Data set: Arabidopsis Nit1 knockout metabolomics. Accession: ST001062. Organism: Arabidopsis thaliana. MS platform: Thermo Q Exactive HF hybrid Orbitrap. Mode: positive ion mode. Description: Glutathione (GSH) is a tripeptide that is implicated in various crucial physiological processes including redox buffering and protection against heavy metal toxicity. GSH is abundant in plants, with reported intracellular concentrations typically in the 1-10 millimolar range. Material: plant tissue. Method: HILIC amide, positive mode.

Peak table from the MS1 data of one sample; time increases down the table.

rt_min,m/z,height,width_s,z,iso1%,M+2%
4.47,126.0551,8.1e5,2,-,-,-
4.48,540.2447,4.0e6,4,1,29,6
4.48,291.2361,3.5e6,8,1,16,-
4.48,219.1018,1.3e6,6,1,15,-
4.48,257.1135,7.6e5,7,1,11,-
4.49,144.0657,2.7e6,2,1,6,-
4.49,156.1133,1.8e6,35,-,-,-
4.50,163.1330,2.3e6,17,1,11,-
4.50,323.2585,7.5e5,10,1,21,-
4.51,104.1071,2.1e6,18,-,-,-
4.51,126.0551,1.2e6,3,1,7,-
4.51,74.0965,9.5e5,4,-,-,-
4.51,700.4559,5.3e5,6,1,39,-
4.53,158.0272,5.0e6,3,-,-,-
4.54,104.1071,2.6e6,2,-,-,-
4.54,118.0652,2.1e6,3,-,-,-
4.56,130.1592,3.4e6,24,1,8,-
4.56,118.0653,2.0e6,2,-,-,-
4.56,166.0726,1.1e6,6,-,-,-
4.56,538.2290,5.5e5,4,1,34,-
4.57,104.1071,3.1e6,2,-,-,-
4.58,279.1078,5.7e5,6,-,-,-
4.59,158.0272,4.0e6,6,-,-,-
4.59,296.1344,3.2e6,6,1,13,2
4.59,156.1133,2.0e6,5,-,-,-
4.59,61.0399,1.0e6,12,-,-,-
4.59,124.0871,8.7e5,7,-,-,-
4.60,674.4399,1.3e6,7,1,36,-
4.60,301.0898,7.0e5,7,1,14,-
4.62,371.2181,2.4e6,5,1,18,-
4.62,150.0776,5.6e5,7,-,-,-
4.62,579.5353,5.5e5,11,1,42,-
4.63,118.0652,2.0e6,6,-,-,-
4.63,162.0551,1.9e6,10,-,-,-
4.63,650.4399,1.4e6,4,1,40,8
4.63,267.1442,1.3e6,7,1,12,-
4.63,284.1707,1.2e6,7,1,11,-
4.63,393.2000,1.2e6,5,1,21,-
4.63,346.0902,5.6e5,5,1,16,-
4.64,672.4242,1.8e6,4,1,36,-
4.64,738.5077,7.0e5,3,1,44,-
4.65,289.1261,3.0e6,5,1,10,-
4.65,438.0625,1.1e6,6,1,21,11
4.65,558.1911,7.2e5,5,1,26,-
4.65,371.3272,6.3e5,3,1,22,-
4.65,214.1018,6.2e5,25,-,-,-
4.66,379.0962,1.4e6,6,-,-,-
4.66,233.0593,8.0e5,5,1,9,-
4.66,716.5232,7.3e5,3,1,46,14
4.66,422.0884,4.0e6,5,1,20,3
4.66,144.9823,3.8e6,59,1,5,1
4.66,167.0929,7.5e5,8,1,5,-
4.67,714.5072,7.3e5,3,1,48,-
4.67,373.1837,5.7e5,6,-,-,-
4.67,400.2334,5.2e5,6,1,18,-
4.68,259.0792,2.3e6,3,1,9,-
4.68,543.3146,2.0e6,4,1,24,-
4.68,298.1500,1.8e6,5,1,9,-
4.68,325.0898,1.6e6,3,-,-,-
4.68,320.1344,1.6e6,6,1,13,-
4.68,303.1054,1.3e6,4,-,-,-
4.68,230.9905,9.7e5,3,-,-,-
4.68,148.0606,9.0e5,3,-,-,-
4.68,503.3219,8.7e5,4,1,28,-
4.68,409.1475,8.6e5,4,1,15,-
4.68,215.0164,7.9e5,2,-,-,-
4.68,210.1103,7.3e5,4,-,-,-
4.68,404.1919,6.4e5,4,1,17,-
4.68,141.0547,6.0e5,6,-,-,-
4.68,217.0684,5.9e5,3,-,-,-
4.69,210.0612,3.2e6,4,1,6,-
4.69,254.1237,1.6e6,4,1,9,-
4.69,526.2630,1.0e6,4,1,31,-
4.69,105.1105,9.4e5,3,-,-,-
4.69,545.2001,6.8e5,6,-,-,-
4.70,163.1330,2.4e6,52,-,-,-
4.71,392.0779,1.6e6,6,-,-,-
4.71,219.1018,1.3e6,7,1,18,-
4.72,540.2447,4.1e6,7,1,30,-
4.72,116.0792,1.4e6,4,-,-,-
4.72,114.0664,1.2e6,4,-,-,-
4.72,304.2062,1.1e6,5,-,-,-
4.72,118.6478,6.1e5,5,-,-,-
4.72,295.0849,5.4e5,2,-,-,-
4.72,639.2955,5.1e5,2,-,-,-
4.73,115.5521,6.5e5,3,-,-,-
4.73,234.1600,1.4e6,3,-,-,-
4.73,516.1846,9.8e5,3,-,-,-
4.74,486.1739,1.2e6,3,1,18,-
4.74,517.1862,1.0e6,3,1,14,-
4.75,308.1320,6.7e5,11,-,-,-
4.75,77.0389,5.5e5,3,-,-,-
4.76,160.0758,9.3e5,5,-,-,-
4.76,674.4397,8.5e5,5,1,39,-
4.76,103.1313,5.8e5,77,-,-,-
4.76,224.0920,7.9e5,4,-,-,-
4.76,650.4394,7.7e5,3,1,37,-
4.76,451.2117,7.1e5,3,-,-,-
4.77,418.1352,2.5e6,9,-,-,-
4.77,130.0653,1.2e6,4,-,-,-
4.77,672.4240,9.8e5,3,-,-,-
4.77,318.3006,8.8e5,8,1,26,-
4.77,385.1351,7.7e5,4,-,-,-
4.78,267.0979,3.0e6,5,-,-,-
4.78,136.0619,2.9e6,5,-,-,-
4.78,137.0460,8.3e5,4,-,-,-
4.78,323.2585,8.1e5,4,-,-,-
4.78,67.0246,7.5e5,4,-,-,-
4.78,142.1228,5.4e5,44,-,-,-
4.79,104.1016,1.3e6,5,-,-,-
4.79,104.3992,8.1e5,3,-,-,-
4.79,269.1014,7.0e5,4,-,-,-
4.80,417.1330,4.5e6,6,-,-,-
4.80,138.1279,3.1e6,4,1,11,-
4.80,218.1034,2.7e6,4,-,-,-
4.80,478.1240,2.1e6,4,1,24,13
4.80,400.1065,1.8e6,7,1,29,-
4.80,342.2279,1.3e6,4,1,17,-
4.80,92.0370,1.2e6,2,-,-,-
4.80,420.1489,9.1e5,7,1,16,-
4.80,170.1000,6.9e5,4,-,-,-
4.80,95.0492,6.8e5,6,-,-,-
4.80,105.4167,6.1e5,5,-,-,-
4.80,103.0578,6.0e5,2,-,-,-
4.80,495.1505,6.0e5,4,-,-,-
4.80,102.8213,5.9e5,5,-,-,-
4.80,176.0708,5.8e5,5,-,-,-
4.81,372.2021,4.9e6,4,1,17,2
4.81,105.1041,1.9e6,8,-,-,-
4.81,343.2960,1.7e6,3,1,22,-
4.81,300.1657,1.5e6,5,1,10,-
4.81,173.0811,5.2e5,5,-,-,-
4.82,142.0864,1.9e6,12,1,15,-
4.82,416.4330,7.8e5,3,-,-,-
4.82,214.1013,6.6e5,5,-,-,-
4.82,118.0652,2.2e6,13,-,-,-
4.82,108.1322,1.8e6,9,-,-,-
4.84,155.0704,2.9e6,6,-,-,-
4.84,86.0965,2.3e6,8,-,-,-
4.84,171.0654,8.6e5,7,-,-,-
4.84,350.1450,8.2e5,7,-,-,-
4.84,379.0963,7.6e5,4,-,-,-
4.84,203.1393,6.2e5,4,1,16,-
4.84,357.1159,5.6e5,5,-,-,-
4.84,371.0995,5.5e5,6,-,-,-
4.84,702.4711,5.2e5,4,-,-,-
4.85,100.1122,1.2e6,4,-,-,-
4.85,104.1265,1.1e6,6,-,-,-
4.85,104.1140,9.8e5,6,-,-,-
4.85,267.1442,8.4e5,5,-,-,-
4.85,613.4833,6.0e5,3,-,-,-
4.86,370.0959,3.1e6,10,-,-,-
4.86,146.0602,2.2e6,6,-,-,-
4.86,529.1836,1.5e6,4,-,-,-
4.86,208.0429,1.1e6,9,-,-,-
4.87,392.0777,3.3e6,4,1,14,-
4.87,291.0293,3.0e6,8,1,10,15
4.87,409.1475,1.4e6,3,1,18,-
4.87,284.1707,1.0e6,6,-,-,-
4.87,408.0519,9.9e5,3,1,10,-
4.88,124.0871,1.2e6,33,-,-,-
4.89,104.1115,2.4e6,9,-,-,-
4.89,571.2222,8.1e5,6,1,27,-
4.89,214.1020,7.3e5,7,-,-,-
4.90,460.1818,1.6e6,5,-,-,-
4.90,289.1260,1.2e6,4,1,7,-
4.90,354.1763,9.4e5,5,-,-,-
4.91,575.1740,9.3e5,4,1,36,-
4.92,373.1286,4.6e6,4,1,22,3
4.92,192.0657,2.4e6,8,-,-,-
4.92,376.1007,2.3e6,4,1,19,-
4.92,156.1133,2.3e6,38,-,-,-
4.92,720.5545,2.3e6,8,1,47,9
4.92,676.4559,1.3e6,2,1,40,10
4.92,458.2387,8.4e5,3,1,18,-
4.92,326.1238,7.6e5,6,-,-,-
4.92,319.1363,6.9e5,6,-,-,-
4.92,137.0599,6.2e5,5,-,-,-
4.92,201.0549,5.5e5,2,-,-,-
4.92,371.1453,4.0e6,8,1,17,4
4.92,343.2959,1.0e6,3,1,20,-
4.93,88.0758,2.9e6,35,-,-,-
4.93,214.0802,8.8e5,14,-,-,-
4.93,156.1021,5.4e5,19,-,-,-
4.94,117.0852,2.9e6,4,-,-,-
4.94,674.4402,1.6e6,3,1,36,-
4.95,97.0762,6.1e5,21,-,-,-
4.96,470.1451,3.4e6,3,1,27,2
4.96,287.0552,1.9e6,4,1,14,-
4.96,259.1233,1.9e6,2,1,19,-
4.96,505.1823,1.6e6,3,1,24,-
4.96,558.1911,9.3e5,3,1,30,-
4.96,64.3508,9.2e5,4,-,-,-
4.97,140.0819,8.3e5,5,-,-,-
4.97,289.1339,6.1e5,3,-,-,-
4.98,118.0652,2.2e6,4,-,-,-
4.99,153.1275,2.0e6,5,1,12,-
4.99,176.1106,1.0e6,4,-,-,-
4.99,517.1589,5.7e5,3,1,26,-
5.00,160.0759,3.5e6,3,-,-,-
5.00,500.1551,5.5e5,3,1,12,-
5.00,177.0660,2.1e6,8,1,12,-
5.00,416.4332,5.7e5,3,-,-,-
5.00,282.1551,5.6e5,5,-,-,-
5.00,102.8211,5.4e5,4,-,-,-
5.01,138.1279,4.9e6,3,1,9,-
5.01,218.1034,4.1e6,2,1,9,7
5.01,478.1240,2.9e6,3,1,24,10
5.01,302.1237,1.8e6,5,-,-,-
5.01,314.1812,1.6e6,5,1,16,-
5.01,170.1000,9.7e5,3,-,-,-
5.01,420.1488,9.0e5,4,-,-,-
5.01,439.2371,8.2e5,9,-,-,-
5.01,495.1503,7.3e5,3,-,-,-
5.01,339.1192,6.7e5,8,-,-,-
5.01,121.1014,5.2e5,2,-,-,-
5.02,124.1122,1.2e6,5,-,-,-
5.02,186.1314,5.7e5,6,1,10,-
5.03,108.1322,1.3e6,5,-,-,-
5.03,144.0446,6.1e5,5,-,-,-
5.03,570.2187,3.3e6,6,-,-,-
5.03,129.1024,1.5e6,6,-,-,-
5.03,481.1354,8.3e5,5,-,-,-
5.04,528.1805,4.5e6,3,1,29,3
5.05,355.1180,1.7e6,5,1,25,-
5.05,474.2338,1.0e6,3,1,25,-
5.05,219.0654,7.8e5,3,-,-,-
5.05,97.0762,6.4e5,32,-,-,-
5.05,575.1738,5.8e5,3,-,-,-
5.05,201.0549,5.4e5,3,-,-,-
5.06,104.1102,3.4e6,4,-,-,-
5.06,399.2163,2.3e6,4,-,-,-
5.06,112.0758,2.3e6,2,-,-,-
5.06,600.2290,7.2e5,5,1,34,-
5.07,400.2368,1.3e6,5,-,-,-
5.07,318.3007,6.5e5,3,-,-,-
5.07,70.0653,1.9e6,2,-,-,-
5.08,142.0976,4.8e6,2,-,-,-
5.08,377.1607,1.1e6,4,-,-,-
5.08,443.1891,1.0e6,4,1,26,-
5.09,112.0758,4.5e6,5,-,-,-
5.09,358.0903,4.4e6,4,1,14,6
5.09,438.2338,3.7e6,8,-,-,-
5.09,140.0708,2.3e6,6,-,-,-
5.09,116.0707,1.9e6,3,-,-,-
5.09,175.1153,1.3e6,5,-,-,-
5.09,83.0605,1.1e6,38,-,-,-
5.09,378.1875,9.4e5,5,-,-,-
5.09,461.2246,7.0e5,4,-,-,-
5.09,661.2435,6.9e5,2,-,-,-
5.10,516.1804,1.8e6,5,-,-,-
5.11,111.0918,1.4e6,57,-,-,-
5.11,125.0711,6.5e5,6,-,-,-
5.11,77.0389,5.1e5,5,-,-,-
5.11,116.0708,1.7e6,3,-,-,-
5.12,176.1106,2.7e6,3,1,9,-
5.12,449.1922,1.0e6,3,1,19,-
5.12,64.3508,7.7e5,4,-,-,-
5.13,196.0463,2.7e6,4,-,-,-
5.14,270.1550,1.7e6,4,1,9,-
5.14,406.1334,7.1e5,2,1,23,-
5.15,124.1122,2.4e6,2,1,9,-
5.15,204.0877,1.9e6,2,1,9,9
5.15,481.1349,1.6e6,3,1,20,12
5.15,464.1084,1.0e6,3,1,19,17
5.15,291.1818,7.3e5,3,-,-,-
5.15,500.1551,5.1e5,3,1,27,-
5.16,458.2390,1.4e6,4,1,21,-
5.16,117.0574,6.7e5,2,-,-,-
5.16,178.0500,5.3e5,3,-,-,-
5.17,249.1159,6.2e5,4,-,-,-
5.17,314.1812,8.3e5,12,-,-,-
5.18,293.1169,2.3e6,4,1,13,4
5.18,542.2604,5.6e5,4,1,29,-
5.20,326.1237,8.5e5,4,1,16,-
5.20,527.3332,7.9e5,4,1,37,-
5.20,421.1048,7.1e5,9,-,-,-
5.20,259.1234,5.5e5,3,1,28,-
5.20,457.2074,7.2e5,6,1,30,-
5.20,525.3639,5.8e5,7,-,-,-
5.20,324.1082,5.7e5,5,-,-,-
5.21,191.1431,7.1e5,4,-,-,-
5.23,343.0997,1.7e6,3,1,12,10
5.23,117.0574,1.4e6,4,-,-,-
5.23,341.1348,7.3e5,5,-,-,-
5.23,402.2491,6.7e5,3,1,19,-
5.24,506.1663,3.2e6,4,1,27,6
5.24,73.0649,1.6e6,3,1,3,-
5.24,145.0496,8.4e5,2,-,-,-
5.24,275.1105,8.3e5,3,-,-,-
5.24,298.1864,6.9e5,4,1,9,-
5.24,388.1608,6.0e5,5,1,29,-
5.24,213.0366,5.5e5,4,-,-,-
5.24,520.3404,3.3e6,3,1,29,-
5.24,85.0285,9.6e5,2,-,-,-
5.25,145.0498,1.1e6,4,-,-,-
5.25,97.0286,7.0e5,4,-,-,-
5.26,117.0574,3.6e6,3,1,5,-
5.26,470.1451,3.2e6,3,1,22,6
5.26,153.1275,3.0e6,4,1,10,-
5.26,505.1822,2.0e6,3,1,23,-
5.26,368.2283,1.2e6,4,1,20,-
5.26,166.0726,6.6e5,5,-,-,-
5.26,132.0446,6.1e5,4,-,-,-
5.26,163.0604,5.5e5,2,-,-,-
5.27,205.0433,4.4e6,3,-,-,-
5.27,479.0795,4.2e6,3,1,20,7
5.27,558.1912,2.8e6,3,1,27,5
5.27,177.0483,2.5e6,3,1,10,5
5.27,513.1331,1.9e6,3,1,19,-
5.27,319.1447,1.7e6,3,1,23,-
5.27,381.1121,1.4e6,3,1,17,-
5.27,147.0554,1.3e6,3,-,-,-
5.27,189.0483,1.2e6,2,1,6,-
5.27,99.7785,9.3e5,3,-,-,-
5.27,219.0590,7.8e5,2,-,-,-
5.27,145.0525,7.7e5,3,-,-,-
5.27,99.7806,5.5e5,3,-,-,-
5.27,144.0684,5.2e5,2,-,-,-
5.27,518.3248,4.3e6,3,1,34,-
5.27,448.1818,3.7e6,5,1,21,5
5.27,269.1023,2.4e6,6,1,13,-
5.27,458.2390,2.0e6,4,1,24,-
5.27,259.1235,1.0e6,3,1,15,-
5.27,508.1541,8.1e5,3,1,29,-
5.27,509.2878,5.8e5,2,-,-,-
5.29,129.1024,2.1e6,8,-,-,-
5.30,102.1279,4.1e6,8,-,-,-
5.30,324.1479,3.8e6,3,1,12,5
5.30,520.3408,3.2e6,2,1,29,-
5.30,124.0871,1.1e6,18,1,7,-
5.30,421.1313,8.2e5,2,1,20,-
5.30,428.1604,7.4e5,3,1,17,-
5.30,350.1274,5.7e5,3,-,-,-
5.30,383.2182,5.2e5,4,1,26,-
5.31,489.2619,1.9e6,2,1,30,-
5.31,507.2725,3.9e6,2,1,24,5
5.31,277.1043,7.0e5,3,-,-,-
5.31,289.1339,6.5e5,7,-,-,-
5.31,335.2586,5.6e5,2,-,-,-
5.32,208.0827,3.9e6,3,1,8,8
5.32,370.1357,3.2e6,3,1,16,9
5.32,190.0720,5.7e5,3,-,-,-
5.32,110.0966,5.3e5,3,-,-,-
5.32,467.1192,5.1e5,3,-,-,-
5.34,254.0848,3.0e6,2,1,14,-
5.34,416.1378,2.6e6,2,1,17,-
5.34,132.0479,2.2e6,2,-,-,-
5.34,66.1156,1.5e6,3,-,-,-
5.34,68.1296,1.3e6,4,-,-,-
5.35,464.2132,1.3e6,4,1,26,-
5.35,538.1650,9.6e5,2,1,39,-
5.35,84.1261,7.0e5,4,-,-,-
5.35,520.3405,2.5e6,2,1,28,-
5.35,214.0803,8.7e5,7,-,-,-
5.35,131.0640,6.8e5,49,-,-,-
5.36,158.0272,4.7e6,8,-,-,-
5.36,214.1020,7.6e5,24,-,-,-
5.36,77.0390,6.5e5,6,-,-,-
5.37,88.0507,1.5e6,3,-,-,-
5.38,88.0758,2.9e6,4,-,-,-
5.38,127.0728,9.7e5,3,-,-,-
5.38,373.2337,5.8e5,4,1,20,-
5.39,507.2725,3.2e6,2,1,29,-
5.39,298.1501,2.4e6,4,1,12,-
5.39,489.2617,1.7e6,2,1,25,-
5.39,101.0599,6.9e5,4,-,-,-
5.39,529.2543,6.6e5,2,1,22,-
5.39,232.1294,5.5e5,3,-,-,-
5.39,158.0272,3.2e6,3,-,-,-
5.39,518.3247,2.8e6,5,1,23,-
5.40,303.1054,2.6e6,4,1,11,-
5.40,99.0554,1.5e6,2,-,-,-
5.40,277.1042,1.2e6,3,-,-,-
5.40,81.0449,7.4e5,3,-,-,-
5.40,382.2077,7.0e5,5,1,22,-
5.41,134.0813,3.0e6,3,1,5,-
5.41,61.0399,1.2e6,53,-,-,-
5.41,118.0322,1.1e6,2,-,-,-
5.41,92.0370,1.0e6,4,-,-,-
5.42,496.3404,4.1e6,5,1,22,5
5.42,88.0758,3.5e6,8,-,-,-
5.42,310.1475,3.5e6,3,1,17,6
5.42,133.0721,8.8e5,3,-,-,-
5.43,191.0487,2.7e6,5,1,6,5
5.43,129.1023,2.2e6,17,1,8,-
5.43,528.1806,1.3e6,2,1,31,-
5.43,305.1170,1.2e6,3,1,12,-
5.43,366.1276,1.0e6,2,1,20,-
5.43,289.1339,8.3e5,2,1,25,-
5.43,473.1521,5.1e5,3,-,-,-
5.43,220.1082,1.6e6,6,1,12,-
5.43,531.1285,1.6e6,5,1,22,-
5.43,275.1105,1.1e6,4,1,11,-
5.43,376.1608,1.0e6,5,1,20,-
5.44,158.0271,4.8e6,4,-,-,-
5.44,141.0005,2.0e6,141,-,-,-
5.45,102.1279,3.3e6,6,-,-,-
5.45,270.1550,2.2e6,5,1,15,-
5.45,217.0888,5.3e5,10,-,-,-
